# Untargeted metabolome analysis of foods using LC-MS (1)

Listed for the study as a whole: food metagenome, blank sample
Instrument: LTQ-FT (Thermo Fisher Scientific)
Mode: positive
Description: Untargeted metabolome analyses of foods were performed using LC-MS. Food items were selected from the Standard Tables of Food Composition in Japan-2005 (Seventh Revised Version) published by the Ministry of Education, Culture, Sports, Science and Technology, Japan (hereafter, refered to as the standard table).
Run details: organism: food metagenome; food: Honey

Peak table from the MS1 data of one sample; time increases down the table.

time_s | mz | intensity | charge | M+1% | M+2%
2217 | 379.150 | 4.9e4 | 1 | 21 | -
2217 | 613.796 | 1.9e4 | - | - | -
2218 | 595.165 | 2.2e4 | 1 | 32 | -
2220 | 319.186 | 1.3e4 | - | - | -
2222 | 325.113 | 3.7e4 | - | - | -
2222 | 1119.339 | 2.0e4 | 1 | 17 | -
2224 | 690.507 | 1.5e4 | - | - | -
2224 | 613.786 | 1.3e4 | - | - | -
2225 | 1119.481 | 2.6e4 | - | - | -
2225 | 1119.195 | 1.8e4 | - | - | -
2225 | 1119.626 | 1.7e4 | - | - | -
2225 | 319.186 | 1.5e4 | - | - | -
2225 | 1119.053 | 1.4e4 | 1 | 46 | -
2225 | 403.196 | 1.3e4 | 1 | 24 | -
2229 | 217.097 | 3.1e4 | - | - | -
2229 | 690.542 | 1.8e4 | - | - | -
2231 | 217.096 | 2.9e4 | - | - | -
2231 | 619.286 | 2.0e4 | - | - | -
2233 | 450.197 | 2.3e4 | 1 | 24 | -
2233 | 349.139 | 1.4e4 | - | - | -
2234 | 613.802 | 2.0e4 | - | - | -
2236 | 539.259 | 4.7e4 | 1 | 31 | -
2238 | 864.293 | 1.3e4 | 1 | 43 | -
2240 | 551.223 | 2.3e4 | 1 | 36 | -
2240 | 613.830 | 2.2e4 | - | - | -
2240 | 565.275 | 1.4e4 | 1 | 40 | 39
2240 | 319.138 | 1.3e4 | - | - | -
2241 | 607.374 | 1.6e4 | 1 | 49 | -
2243 | 903.360 | 3.4e4 | 1 | 47 | 19
2243 | 285.123 | 3.4e4 | 1 | 17 | -
2243 | 559.213 | 2.4e4 | - | - | -
2243 | 690.521 | 1.7e4 | - | - | -
2243 | 218.099 | 1.4e4 | - | - | -
2243 | 552.428 | 1.3e4 | - | - | -
2243 | 467.192 | 1.3e4 | 1 | 44 | -
2245 | 690.531 | 2.4e4 | - | - | -
2245 | 613.810 | 2.3e4 | - | - | -
2247 | 421.233 | 5.2e4 | 1 | 20 | -
2247 | 583.286 | 3.0e4 | 1 | 33 | -
2247 | 319.139 | 1.4e4 | - | - | -
